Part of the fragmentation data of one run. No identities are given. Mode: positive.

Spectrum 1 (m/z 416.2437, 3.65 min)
[85.0284,7]
[86.0340,3]
[105.0702,3]
[119.0861,4]
[124.0830,5]
[133.0373,4]
[137.9418,4]
[149.0139,3]
[161.1376,4]
[166.0499,5]
[175.1474,3]
[185.1351,5]
[197.1307,4]
[203.0653,5]
[223.0201,4]
[226.1579,3]
[237.1265,6]
[301.0021,4]
[318.2421,3]
[324.1517,4]
[329.1654,5]
[349.1610,4]
[370.1804,4]
[373.0244,3]
[390.9364,4]
[397.3044,3]
[403.1847,3]
[416.2463,100]

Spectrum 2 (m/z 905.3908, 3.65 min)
[187.1126,7]
[257.1051,7]
[317.1344,7]
[343.0541,8]
[384.9200,7]
[420.3566,7]
[480.1811,8]
[481.1653,7]
[498.5711,10]
[505.9283,8]
[507.0876,7]
[536.6501,7]
[568.7148,7]
[598.2397,7]
[602.1117,10]
[608.0997,8]
[625.2113,7]
[651.0171,7]
[676.1596,8]
[685.3734,8]
[694.8815,9]
[705.1495,7]
[760.2136,10]
[760.9564,10]
[763.3737,8]
[827.9788,7]
[871.3844,10]
[905.3914,100]

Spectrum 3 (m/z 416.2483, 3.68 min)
[85.0275,14]
[94.0710,6]
[106.0499,6]
[129.0999,5]
[138.0911,6]
[144.0776,6]
[145.0640,5]
[160.1167,7]
[162.1132,6]
[165.0425,6]
[175.1451,5]
[177.1084,6]
[187.1443,8]
[240.1351,5]
[258.9799,6]
[276.9882,6]
[281.2445,6]
[290.1042,5]
[294.1447,6]
[299.1389,7]
[337.2094,9]
[343.1140,6]
[353.3380,6]
[355.2352,5]
[376.1761,5]
[379.3055,7]
[398.1826,5]
[416.2471,100]

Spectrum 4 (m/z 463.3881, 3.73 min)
[148.0557,11]
[180.1009,16]
[197.0640,11]
[201.7753,14]
[202.1088,12]
[208.0003,11]
[221.0355,11]
[227.1612,13]
[297.0778,10]
[299.1367,13]
[314.1532,19]
[336.1435,21]
[337.1391,10]
[337.1711,12]
[338.1129,13]
[362.1345,10]
[385.7599,11]
[398.1805,13]
[400.6895,14]
[412.1772,10]
[412.3560,13]
[413.9724,10]
[420.2831,11]
[446.3662,10]
[447.3683,11]
[448.2844,10]
[460.6761,21]
[463.3889,100]

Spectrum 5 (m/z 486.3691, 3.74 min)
[112.0859,6]
[113.0912,1]
[143.0881,2]
[157.1041,1]
[173.0369,2]
[175.1366,1]
[177.0572,2]
[180.1034,2]
[248.1263,1]
[282.0024,1]
[293.1640,1]
[303.1740,2]
[318.2385,2]
[347.2077,1]
[349.1582,1]
[353.2395,2]
[375.9808,1]
[389.2386,1]
[393.2399,1]
[432.9829,1]
[449.3343,1]
[450.3506,3]
[468.3596,5]
[469.3557,1]
[484.2516,3]
[484.2990,11]
[484.3558,3]
[486.3692,100]

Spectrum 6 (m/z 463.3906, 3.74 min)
[81.0435,7]
[86.0955,7]
[124.0725,18]
[129.0754,9]
[143.1172,11]
[169.1804,9]
[170.1074,8]
[171.0954,8]
[188.1271,7]
[205.7726,8]
[270.9702,8]
[303.1686,8]
[320.0526,7]
[341.6522,8]
[359.9937,7]
[369.0092,9]
[388.2816,8]
[392.6784,8]
[410.3454,11]
[427.3797,7]
[446.3569,20]
[447.3622,10]
[455.2657,11]
[460.2999,8]
[460.6599,7]
[461.1357,7]
[461.1718,16]
[463.3864,100]

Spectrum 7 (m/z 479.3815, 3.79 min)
[85.0244,8]
[87.0427,8]
[97.0312,15]
[119.0822,9]
[133.1015,9]
[168.8592,9]
[176.1967,8]
[184.0873,11]
[192.1107,14]
[232.0715,9]
[255.0797,14]
[255.2142,9]
[257.1355,11]
[322.0589,9]
[323.1375,14]
[327.0962,12]
[330.1619,9]
[359.1558,25]
[376.1798,9]
[387.9253,9]
[419.0784,9]
[443.3737,10]
[465.5410,10]
[476.2396,9]
[476.3530,9]
[476.9302,9]
[477.2707,19]
[479.3879,100]

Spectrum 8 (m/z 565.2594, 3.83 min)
[112.0848,3]
[175.1486,2]
[180.1019,4]
[189.0273,2]
[222.1600,2]
[261.0223,2]
[266.2164,2]
[279.0528,3]
[427.3648,2]
[432.3455,4]
[445.3720,2]
[450.3449,24]
[451.3529,11]
[452.3679,3]
[459.1718,2]
[467.3637,4]
[468.2766,4]
[468.3109,7]
[468.3594,100]
[469.3657,32]
[470.3672,2]
[471.3675,3]
[486.2645,2]
[486.3698,82]
[487.2877,3]
[487.3714,26]
[488.3429,2]
[565.2549,7]

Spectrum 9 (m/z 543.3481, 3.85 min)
[165.0736,5]
[188.1578,3]
[210.1001,3]
[281.2285,4]
[331.1364,3]
[339.2672,4]
[409.7822,4]
[410.3399,13]
[411.3416,7]
[427.3698,28]
[428.3617,22]
[435.1247,4]
[443.2771,4]
[445.3793,100]
[446.3278,5]
[446.3861,32]
[447.2697,5]
[447.2966,4]
[447.3878,5]
[463.3890,25]
[464.3789,5]
[464.4123,4]
[465.3876,4]
[484.1844,4]
[500.0703,4]
[533.7273,4]
[540.3527,4]
[541.1873,4]

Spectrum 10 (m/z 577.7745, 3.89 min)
[86.0298,6]
[93.0719,6]
[140.0662,10]
[153.1299,6]
[154.0861,6]
[182.0537,6]
[213.1008,5]
[247.1612,8]
[304.1862,6]
[310.9073,6]
[315.1531,5]
[355.2735,5]
[381.4328,8]
[415.9794,6]
[474.2031,5]
[481.0860,26]
[482.0569,7]
[553.0386,6]
[557.7753,13]
[558.3636,6]
[559.6040,6]
[566.2646,100]
[566.7697,51]
[567.2734,8]
[567.7673,6]
[568.7925,6]
[574.8212,5]
[575.3271,6]

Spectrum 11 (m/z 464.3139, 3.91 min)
[85.0281,9]
[110.0696,8]
[113.0689,8]
[164.1793,8]
[166.0865,14]
[175.1471,8]
[180.1010,8]
[186.1707,8]
[196.1214,8]
[212.1503,8]
[239.0104,9]
[251.0104,9]
[265.1393,9]
[267.1172,9]
[325.0263,9]
[326.1817,8]
[343.1235,8]
[344.9867,8]
[366.1849,8]
[371.8126,9]
[390.7017,8]
[401.1476,10]
[405.2769,11]
[428.8581,8]
[448.2855,8]
[451.2829,9]
[462.3675,14]
[464.3127,100]

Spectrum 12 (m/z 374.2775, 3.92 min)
[95.0841,3]
[119.0848,3]
[121.1008,3]
[131.0853,3]
[133.0983,2]
[135.1162,3]
[145.1004,7]
[147.1169,4]
[157.1016,3]
[159.1171,5]
[160.1201,2]
[161.1344,5]
[171.1167,3]
[173.1336,4]
[175.1475,2]
[199.1464,2]
[213.1629,8]
[215.1785,3]
[227.1796,3]
[241.1944,3]
[245.1550,4]
[261.1839,4]
[319.2439,3]
[337.2531,7]
[355.2639,100]
[356.2661,28]
[357.2693,4]
[374.2772,8]

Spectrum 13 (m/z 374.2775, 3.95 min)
[109.1002,3]
[119.0861,4]
[121.1027,3]
[133.1023,5]
[135.1174,3]
[145.1020,6]
[147.1157,3]
[157.1008,3]
[159.1169,7]
[161.1333,2]
[169.1032,3]
[173.1321,4]
[185.1354,3]
[199.1488,3]
[201.1657,3]
[207.1373,2]
[209.1368,2]
[213.1627,10]
[214.1681,3]
[215.1764,4]
[241.1975,5]
[245.1531,5]
[247.1672,5]
[337.2510,4]
[355.2635,100]
[356.2679,29]
[357.2670,3]
[374.2778,6]

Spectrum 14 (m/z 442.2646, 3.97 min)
[81.0709,9]
[85.0285,18]
[86.0254,8]
[101.0371,7]
[114.0891,8]
[119.0833,6]
[125.0831,8]
[129.0711,8]
[133.1031,8]
[144.1029,12]
[181.1012,6]
[185.1740,7]
[210.8986,7]
[211.1436,7]
[221.0366,6]
[227.7490,7]
[258.1143,11]
[310.2714,7]
[312.9778,6]
[325.2555,7]
[348.2766,8]
[381.6649,11]
[387.2458,8]
[412.9232,7]
[417.7003,8]
[438.7279,8]
[440.3024,12]
[442.2625,100]

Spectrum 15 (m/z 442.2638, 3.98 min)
[111.0802,5]
[114.0690,5]
[116.0063,5]
[116.0990,7]
[118.0293,5]
[121.1012,9]
[131.1209,7]
[133.1013,6]
[138.0625,6]
[145.1031,5]
[157.0959,5]
[159.0735,5]
[160.1228,5]
[173.1017,7]
[175.1131,6]
[175.1496,7]
[187.1497,8]
[223.1018,6]
[235.1503,7]
[241.1973,5]
[291.0369,5]
[311.2354,5]
[319.1932,5]
[353.1750,5]
[377.6524,6]
[379.1566,6]
[382.6853,5]
[442.2657,100]

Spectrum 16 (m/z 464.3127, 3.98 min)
[119.0493,4]
[124.0751,3]
[136.0827,4]
[147.1191,4]
[154.0985,13]
[162.0959,3]
[171.1249,5]
[194.1236,3]
[205.0118,3]
[212.0133,3]
[222.0606,4]
[242.1109,4]
[249.1647,4]
[271.1997,3]
[282.0925,3]
[290.2231,3]
[301.1626,5]
[323.1090,3]
[401.7167,3]
[405.2754,7]
[413.3158,3]
[422.2892,3]
[422.3150,4]
[428.4956,3]
[449.3169,3]
[458.2093,3]
[461.2648,3]
[464.3123,100]

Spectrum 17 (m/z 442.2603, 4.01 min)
[85.0298,10]
[91.0538,4]
[107.0839,5]
[109.0988,5]
[127.0381,5]
[132.1019,5]
[133.1022,5]
[142.0892,6]
[145.0293,5]
[145.1024,4]
[147.0785,4]
[177.0621,5]
[178.0552,5]
[179.0658,5]
[206.0862,5]
[216.0969,5]
[248.1575,6]
[263.1474,6]
[264.1657,5]
[267.1711,8]
[271.1484,6]
[342.0494,5]
[344.6634,5]
[351.1817,7]
[365.1852,5]
[434.2198,7]
[439.6614,5]
[442.2655,100]

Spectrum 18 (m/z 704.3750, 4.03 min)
[131.0658,10]
[164.0684,9]
[173.1306,10]
[180.1014,13]
[204.0712,9]
[255.2187,12]
[304.1648,13]
[335.0475,10]
[343.1649,100]
[344.1669,27]
[352.1195,12]
[358.1026,10]
[442.1383,10]
[467.2302,16]
[481.7083,10]
[520.1846,11]
[545.2008,9]
[579.3570,10]
[591.3098,66]
[592.3325,27]
[639.3090,10]
[641.3942,10]
[644.0164,76]
[645.0198,10]
[656.3425,9]
[663.3528,10]
[688.3769,10]
[689.3313,9]

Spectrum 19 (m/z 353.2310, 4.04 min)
[114.0644,26]
[123.0434,5]
[123.8574,5]
[145.1012,6]
[147.1180,7]
[157.1035,5]
[181.0484,4]
[186.1521,4]
[202.0958,4]
[225.1484,4]
[247.1649,6]
[249.1542,4]
[257.1554,4]
[271.0376,5]
[271.1806,4]
[273.1870,4]
[291.2434,5]
[303.1894,5]
[308.2028,4]
[320.0701,4]
[331.0753,4]
[337.2548,6]
[343.1412,7]
[343.1653,8]
[345.1949,4]
[351.1858,4]
[351.2192,6]
[353.2309,100]

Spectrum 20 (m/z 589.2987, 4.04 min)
[136.0685,4]
[167.0959,4]
[180.1036,5]
[208.1089,4]
[211.1233,4]
[299.1354,9]
[316.1455,3]
[331.1657,6]
[333.1805,8]
[343.1653,100]
[344.1686,19]
[345.1382,3]
[346.1891,6]
[347.1988,4]
[348.2097,6]
[393.1951,3]
[406.2135,3]
[421.2379,8]
[438.2002,4]
[439.2069,4]
[462.2008,4]
[464.2141,15]
[465.2206,11]
[466.2303,23]
[467.2393,11]
[509.1929,3]
[587.2940,15]
[589.3017,31]

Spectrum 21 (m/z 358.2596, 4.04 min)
[81.0671,11]
[85.0293,5]
[124.0450,5]
[124.0734,5]
[136.0555,7]
[137.1333,5]
[138.1080,6]
[145.0470,7]
[147.0506,5]
[155.1422,11]
[159.0455,5]
[159.1096,6]
[173.0564,5]
[216.0512,5]
[235.1609,6]
[266.1081,6]
[286.1266,6]
[302.1076,6]
[306.9984,6]
[308.0035,5]
[308.9975,5]
[329.1123,5]
[341.2522,5]
[348.1123,5]
[348.9951,5]
[355.2615,5]
[356.2697,11]
[358.2607,100]

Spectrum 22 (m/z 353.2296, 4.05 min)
[83.0868,7]
[91.0548,7]
[93.0665,6]
[100.9739,10]
[114.0680,6]
[126.0905,6]
[133.0946,6]
[145.0951,6]
[147.1176,9]
[154.1176,6]
[159.1191,8]
[169.1039,6]
[177.0145,6]
[182.1544,6]
[187.1174,7]
[187.1517,13]
[191.1043,6]
[201.1072,7]
[229.0736,6]
[241.1879,6]
[267.1687,8]
[277.1461,7]
[301.0880,6]
[342.1483,7]
[343.1676,26]
[347.2359,6]
[350.1454,6]
[353.2301,100]

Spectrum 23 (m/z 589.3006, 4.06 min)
[164.0685,8]
[253.1367,5]
[269.1312,5]
[283.1488,5]
[297.1282,5]
[301.1468,5]
[318.1620,6]
[331.1646,7]
[333.1886,8]
[335.2017,7]
[343.1666,100]
[344.1667,30]
[345.1730,6]
[346.1926,19]
[348.2014,12]
[391.1778,7]
[393.1985,5]
[394.2130,6]
[406.2080,15]
[421.2447,7]
[463.2099,5]
[464.2096,22]
[465.2264,28]
[466.2341,40]
[467.2374,15]
[468.2491,6]
[587.2885,18]
[589.3054,63]

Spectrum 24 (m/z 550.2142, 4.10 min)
[102.0616,11]
[197.1324,11]
[272.0978,12]
[290.1148,11]
[371.1753,12]
[375.1725,13]
[381.3099,15]
[393.2079,41]
[400.8358,12]
[407.7045,13]
[411.2205,100]
[412.2264,18]
[417.3386,13]
[427.2360,17]
[429.2297,43]
[435.3485,17]
[491.1667,13]
[499.9779,11]
[504.0591,11]
[509.1761,45]
[527.2050,85]
[528.2028,26]
[542.8072,15]
[545.2081,37]
[547.2086,13]
[547.3008,25]
[547.3632,19]
[547.6730,15]

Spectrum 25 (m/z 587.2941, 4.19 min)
[180.1059,11]
[211.1250,9]
[239.1189,5]
[239.1556,7]
[270.1381,5]
[304.1729,7]
[343.1686,100]
[344.1702,21]
[344.2015,7]
[345.1785,7]
[346.1880,16]
[348.2064,6]
[390.1813,5]
[404.1998,7]
[411.2165,13]
[421.2353,10]
[462.2029,14]
[463.1651,7]
[463.2090,14]
[464.2131,28]
[465.2183,7]
[466.2311,19]
[467.2296,10]
[509.1855,7]
[522.0010,6]
[566.2704,7]
[585.2830,12]
[587.2906,21]

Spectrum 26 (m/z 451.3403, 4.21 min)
[95.0613,16]
[119.0876,27]
[129.0716,20]
[137.0447,20]
[154.0990,100]
[161.1336,17]
[165.1268,16]
[190.9705,30]
[246.0800,16]
[251.1848,23]
[261.0151,23]
[295.1156,17]
[307.9946,17]
[314.0926,17]
[325.2332,18]
[355.2530,20]
[376.7057,19]
[381.6937,23]
[386.6502,22]
[391.2915,33]
[397.2999,18]
[408.3205,25]
[415.3271,62]
[418.4492,20]
[424.7775,17]
[433.3286,36]
[441.2449,17]
[449.2898,23]

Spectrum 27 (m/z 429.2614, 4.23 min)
[134.1018,5]
[137.0772,5]
[147.1207,9]
[155.1049,8]
[267.0887,5]
[284.2074,5]
[293.2201,11]
[300.0987,8]
[311.2262,7]
[343.1497,5]
[350.0829,6]
[353.1664,6]
[363.1801,8]
[371.2508,6]
[380.1566,8]
[393.4271,6]
[396.2821,5]
[399.1261,6]
[402.3065,9]
[407.1576,6]
[411.2836,8]
[412.0651,6]
[419.1049,6]
[427.1494,7]
[427.2447,7]
[427.3458,9]
[427.5049,8]
[429.2639,100]

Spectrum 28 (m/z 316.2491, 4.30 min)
[85.0287,18]
[107.0752,3]
[149.0590,21]
[150.0617,3]
[155.1312,3]
[156.1416,3]
[168.1679,3]
[172.1370,12]
[177.9716,5]
[180.0870,5]
[181.1057,3]
[213.0945,4]
[219.0284,4]
[219.0605,3]
[239.1705,4]
[248.1699,3]
[257.1777,4]
[268.9844,3]
[282.1738,3]
[284.9244,3]
[296.1583,4]
[297.1611,3]
[298.1384,4]
[306.0970,5]
[308.0939,3]
[313.8662,4]
[314.2692,9]
[316.2501,100]

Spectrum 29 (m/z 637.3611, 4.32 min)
[102.9714,9]
[162.0876,14]
[164.1076,18]
[166.0277,10]
[180.1030,28]
[203.2407,15]
[222.1133,100]
[241.1173,9]
[244.1703,12]
[275.1668,10]
[283.1416,10]
[310.1899,13]
[310.9235,14]
[315.0563,10]
[341.1095,11]
[343.1615,28]
[344.1712,14]
[347.1967,92]
[348.2046,23]
[434.9333,10]
[541.5304,13]
[544.2526,10]
[573.1597,12]
[574.8954,10]
[598.5018,10]
[603.2073,13]
[603.2890,10]
[634.3528,18]

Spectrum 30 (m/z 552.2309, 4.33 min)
[136.9184,7]
[159.1185,8]
[163.1549,7]
[196.0721,7]
[215.0615,6]
[283.2396,8]
[302.1687,7]
[356.2786,6]
[375.1902,6]
[395.2203,27]
[396.2349,12]
[411.2310,12]
[413.1806,7]
[413.2355,57]
[414.2517,28]
[415.2482,11]
[431.2517,32]
[449.2612,6]
[493.1993,44]
[494.1851,9]
[495.2081,12]
[511.2057,31]
[512.2048,16]
[520.2975,7]
[529.2148,100]
[530.2130,18]
[531.2166,14]
[550.2913,9]

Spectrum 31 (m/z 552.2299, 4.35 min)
[147.1147,2]
[154.9315,3]
[201.1669,5]
[251.0965,4]
[319.1541,3]
[349.0605,4]
[395.2246,21]
[396.2293,5]
[413.2390,44]
[414.2433,12]
[431.2424,22]
[432.2467,9]
[449.2563,5]
[493.1938,25]
[494.2012,8]
[495.1970,3]
[511.1057,3]
[511.2003,29]
[512.2057,11]
[513.1920,5]
[529.1348,3]
[529.2115,100]
[530.2155,22]
[531.2367,3]
[532.2489,3]
[547.2193,4]
[550.3517,3]
[552.2227,4]

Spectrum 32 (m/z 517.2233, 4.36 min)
[81.0617,5]
[99.0800,7]
[121.1024,7]
[126.0896,6]
[133.1048,7]
[142.9390,100]
[144.9110,5]
[171.0761,6]
[174.0388,6]
[183.9635,7]
[185.1539,8]
[191.0775,6]
[219.1690,9]
[252.1362,6]
[278.2386,7]
[292.0699,6]
[303.1894,7]
[341.1487,7]
[391.2090,6]
[423.3332,10]
[426.2727,6]
[426.6587,7]
[432.2853,6]
[465.2062,7]
[469.1116,7]
[476.1935,13]
[496.1564,7]
[517.2229,69]

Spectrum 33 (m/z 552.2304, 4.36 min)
[95.0853,3]
[107.0865,3]
[161.1356,3]
[172.9406,4]
[175.1509,3]
[201.1668,3]
[251.0960,3]
[271.1048,4]
[331.1598,5]
[335.0503,3]
[351.1714,3]
[393.2196,3]
[395.2238,25]
[396.2328,7]
[413.2372,54]
[414.2437,15]
[431.2495,17]
[449.2592,7]
[493.1962,32]
[494.1956,5]
[511.2076,45]
[512.2021,10]
[529.2142,100]
[530.1713,4]
[530.2198,26]
[531.2133,14]
[547.2321,6]
[552.2275,7]

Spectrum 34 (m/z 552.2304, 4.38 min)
[163.1479,2]
[201.1665,3]
[249.0812,2]
[251.0992,5]
[252.1003,3]
[263.0946,2]
[281.1066,2]
[303.1653,2]
[305.1513,3]
[349.0635,3]
[352.1549,2]
[395.2259,27]
[396.2216,6]
[413.2371,47]
[414.2419,13]
[431.2451,21]
[432.2475,8]
[449.2613,6]
[493.1906,29]
[494.1949,5]
[511.2025,38]
[511.6204,3]
[512.2084,8]
[513.2032,2]
[529.2151,100]
[530.2174,32]
[531.2164,10]
[532.2451,2]

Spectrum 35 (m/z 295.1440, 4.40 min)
[85.0286,7]
[105.0560,8]
[132.1053,9]
[151.0533,10]
[161.0079,7]
[164.0679,22]
[172.0418,7]
[178.1775,9]
[195.0922,7]
[197.1567,7]
[211.1448,7]
[221.0505,9]
[221.1060,13]
[233.1077,9]
[234.1639,9]
[235.1269,19]
[236.1266,17]
[241.1903,9]
[251.8902,7]
[264.2068,14]
[265.2337,7]
[271.1886,7]
[277.1351,12]
[277.2159,8]
[280.1148,12]
[281.1098,10]
[293.2069,9]
[295.1469,100]

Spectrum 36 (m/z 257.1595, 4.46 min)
[79.0516,12]
[81.0674,11]
[85.0263,19]
[88.0364,9]
[111.1180,9]
[117.0681,18]
[122.0037,10]
[123.1125,10]
[145.1032,13]
[162.1135,13]
[168.0755,14]
[168.1072,12]
[175.8983,10]
[187.1062,15]
[191.0635,10]
[201.0890,9]
[212.1250,11]
[214.1059,15]
[221.1396,47]
[224.0184,11]
[228.1674,10]
[229.1333,9]
[230.1452,21]
[232.9271,12]
[239.1465,83]
[240.2630,12]
[248.1538,100]
[257.1596,74]

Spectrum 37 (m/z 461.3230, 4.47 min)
[84.0773,4]
[112.0864,8]
[123.1103,4]
[129.0970,9]
[131.0899,5]
[138.0925,5]
[150.1036,6]
[168.1136,7]
[230.9981,5]
[239.1511,8]
[271.1772,4]
[279.2671,5]
[368.0819,4]
[369.2998,4]
[373.0036,4]
[391.1181,4]
[396.1702,5]
[409.2787,8]
[410.2800,5]
[418.0994,5]
[422.2865,4]
[429.2951,7]
[447.3534,4]
[449.7150,4]
[458.3448,4]
[458.8051,5]
[459.2693,7]
[461.3264,100]

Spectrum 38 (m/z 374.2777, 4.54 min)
[119.0856,3]
[131.0861,2]
[133.1007,2]
[145.1009,5]
[147.1168,3]
[157.1014,2]
[159.1169,5]
[171.1172,3]
[185.1324,3]
[197.1331,2]
[199.1485,5]
[209.1324,2]
[211.1493,2]
[213.1640,6]
[227.1440,2]
[227.1800,4]
[239.1801,8]
[245.1540,8]
[247.1685,2]
[254.2033,5]
[255.2101,2]
[273.1849,3]
[319.2421,3]
[337.2538,6]
[355.2638,100]
[356.2673,29]
[357.2694,3]
[374.2772,10]

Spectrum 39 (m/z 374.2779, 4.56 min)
[119.0847,2]
[131.0854,2]
[133.1006,2]
[145.1003,6]
[147.1163,3]
[157.1026,2]
[159.1163,5]
[171.1168,2]
[173.1330,2]
[185.1336,3]
[199.1484,5]
[211.1484,3]
[213.1631,5]
[227.1431,2]
[227.1802,4]
[239.1798,9]
[245.1536,7]
[254.2036,6]
[255.2079,3]
[261.1846,2]
[273.1853,3]
[319.2418,2]
[337.2534,6]
[338.2555,2]
[355.2640,100]
[356.2668,27]
[357.2708,3]
[374.2768,10]

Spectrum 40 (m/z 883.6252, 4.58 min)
[329.1778,2]
[355.2660,14]
[373.2750,4]
[381.3115,2]
[382.3232,3]
[400.3318,3]
[409.2952,3]
[417.3286,2]
[423.3142,2]
[429.2347,2]
[431.2699,8]
[432.2809,7]
[458.1953,2]
[464.1293,2]
[465.2538,3]
[466.2651,3]
[472.3127,2]
[473.3232,3]
[475.3394,100]
[476.3422,24]
[477.3414,8]
[478.3520,4]
[493.3605,2]
[507.3141,2]
[525.2139,3]
[550.6995,3]
[856.0774,2]
[883.6367,11]

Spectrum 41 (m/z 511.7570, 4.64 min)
[119.0858,5]
[131.0864,5]
[149.1346,6]
[170.9950,5]
[175.1505,5]
[180.1012,5]
[185.0127,5]
[187.1495,8]
[189.0078,5]
[201.0058,8]
[203.1882,5]
[207.0302,5]
[219.0170,6]
[237.0302,7]
[279.0445,13]
[280.0452,9]
[295.2385,5]
[425.1030,7]
[426.0945,6]
[481.0823,20]
[481.1243,6]
[491.2371,21]
[491.7493,7]
[500.2463,100]
[500.7448,64]
[501.2484,15]
[501.7540,5]
[511.7501,6]

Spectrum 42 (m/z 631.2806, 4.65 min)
[180.0751,7]
[180.1030,21]
[204.0331,7]
[206.0489,9]
[222.0470,7]
[223.0504,7]
[236.0610,13]
[250.0460,6]
[254.0730,11]
[303.1676,22]
[329.1128,10]
[330.1253,6]
[339.1042,7]
[345.1143,10]
[347.1273,57]
[348.1321,8]
[360.1396,10]
[365.1425,35]
[366.1422,10]
[367.1309,8]
[382.1216,8]
[400.1320,21]
[401.1322,6]
[506.1953,14]
[507.1975,9]
[508.2181,10]
[629.2639,17]
[631.2819,100]

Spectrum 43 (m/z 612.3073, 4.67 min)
[124.0753,3]
[146.0570,4]
[147.0671,3]
[180.1021,40]
[181.1060,4]
[190.0852,6]
[202.0845,61]
[203.0880,3]
[240.0576,4]
[281.1615,5]
[303.1716,29]
[304.1768,5]
[311.1299,2]
[313.1526,100]
[314.1548,13]
[325.1525,43]
[326.1582,10]
[343.1657,5]
[347.1303,7]
[365.1403,6]
[367.1609,7]
[400.1357,3]
[413.2369,4]
[468.2527,3]
[490.2309,12]
[491.2386,3]
[508.2186,3]
[593.3309,6]

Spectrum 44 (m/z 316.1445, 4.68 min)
[110.0662,3]
[120.0814,10]
[121.0872,6]
[124.0748,9]
[134.1000,3]
[138.0904,6]
[149.0589,5]
[178.0536,8]
[180.1023,100]
[180.9245,3]
[181.1069,13]
[196.0610,4]
[204.0323,9]
[206.0521,2]
[214.0809,2]
[222.0097,3]
[222.0426,16]
[224.0586,6]
[240.0540,35]
[241.0581,2]
[242.0741,2]
[255.1640,3]
[258.0659,12]
[267.3341,2]
[288.1822,2]
[303.1727,26]
[304.1718,4]
[316.1459,3]

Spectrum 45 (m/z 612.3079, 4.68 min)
[124.0781,3]
[146.0577,11]
[147.0628,3]
[180.1020,23]
[188.0703,6]
[189.0743,3]
[190.0845,8]
[202.0843,63]
[203.0887,5]
[281.1639,7]
[303.1710,23]
[304.1730,5]
[311.1386,3]
[313.1524,100]
[314.1560,16]
[325.1544,57]
[326.1544,11]
[329.1155,3]
[344.1660,2]
[347.1273,7]
[365.1415,9]
[367.1500,3]
[413.2378,3]
[468.2582,3]
[490.2313,13]
[511.2019,3]
[539.6576,2]
[593.3364,4]

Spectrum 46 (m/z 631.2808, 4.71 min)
[180.0929,12]
[213.9673,19]
[222.0425,10]
[232.9805,17]
[240.0511,17]
[258.0659,14]
[272.0759,10]
[302.1555,11]
[303.1653,14]
[329.1202,30]
[335.1443,11]
[347.1295,33]
[348.1381,26]
[359.1220,14]
[365.1383,83]
[377.1369,11]
[389.1115,10]
[400.1485,15]
[411.1971,17]
[418.1953,12]
[423.3687,13]
[470.2368,10]
[507.1953,10]
[508.2110,30]
[509.2129,12]
[537.1515,10]
[629.2775,11]
[631.2740,100]

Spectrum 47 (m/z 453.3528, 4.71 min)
[155.0867,16]
[157.1015,28]
[159.1137,22]
[162.1101,16]
[162.1409,12]
[174.1370,19]
[199.1474,23]
[213.1667,33]
[214.1672,16]
[215.1398,16]
[217.1551,13]
[226.1818,12]
[239.1902,17]
[253.2009,17]
[255.2098,16]
[281.2265,27]
[299.2471,17]
[304.7110,12]
[307.2443,72]
[308.2469,13]
[325.2548,93]
[326.2643,19]
[343.2635,100]
[361.2714,53]
[381.3134,18]
[382.7626,14]
[398.1198,15]
[399.3245,51]

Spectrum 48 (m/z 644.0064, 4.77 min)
[148.0749,9]
[159.1142,9]
[161.0649,9]
[179.0161,8]
[226.0073,11]
[264.0749,10]
[275.1645,10]
[284.1387,11]
[303.1778,13]
[317.2083,11]
[352.9785,9]
[357.0977,8]
[364.7722,9]
[366.8703,8]
[395.2071,9]
[400.1823,10]
[435.2204,9]
[461.2194,10]
[462.3018,12]
[480.2250,10]
[481.5683,9]
[493.1753,8]
[507.0733,11]
[561.8553,10]
[595.1314,11]
[623.8794,9]
[630.3531,10]
[644.0149,100]

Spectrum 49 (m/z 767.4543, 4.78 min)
[133.1000,10]
[141.0203,17]
[153.9728,10]
[154.9468,9]
[199.1483,10]
[203.1761,15]
[213.1756,13]
[221.1843,13]
[272.9886,10]
[273.0605,12]
[305.0967,12]
[309.0837,10]
[406.3494,13]
[423.3666,55]
[424.3669,25]
[425.4081,10]
[441.3743,100]
[442.3690,39]
[443.3803,11]
[475.1692,15]
[476.1791,10]
[544.2716,13]
[588.9887,10]
[599.4041,40]
[600.3755,9]
[635.4253,19]
[636.4094,16]
[707.6730,10]

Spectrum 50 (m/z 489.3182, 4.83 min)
[85.0272,15]
[95.0930,11]
[143.0828,9]
[144.0921,13]
[162.1122,20]
[163.1094,17]
[167.0099,11]
[171.0768,10]
[171.9618,10]
[211.1294,9]
[260.2180,10]
[285.0753,11]
[368.2177,9]
[369.1891,10]
[378.6695,9]
[394.3784,10]
[396.8354,9]
[409.2305,13]
[427.2011,20]
[427.3413,16]
[428.1896,10]
[445.2886,11]
[452.9641,11]
[471.3061,28]
[472.3108,13]
[486.2748,12]
[487.2738,17]
[489.3178,100]

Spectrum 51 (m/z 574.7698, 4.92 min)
[109.0989,9]
[127.0396,21]
[147.1155,9]
[185.0113,8]
[201.1659,10]
[203.0248,8]
[237.0341,7]
[261.0303,9]
[279.0388,38]
[316.3156,7]
[335.0310,9]
[359.2906,8]
[415.2519,12]
[481.0933,26]
[482.0972,12]
[493.1895,7]
[511.2074,8]
[523.1051,8]
[531.2294,8]
[554.2567,20]
[554.7635,12]
[555.2578,8]
[563.1926,8]
[563.2665,100]
[563.7637,46]
[564.2629,29]
[564.7641,7]
[572.4108,8]

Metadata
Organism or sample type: Homo sapiens
Mass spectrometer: impact
Time: day 2
Clinical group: healthy
Material: feces
Extract: ethanol-water (9:1)
Method: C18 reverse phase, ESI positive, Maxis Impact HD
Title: Malawi Legume Study
Repository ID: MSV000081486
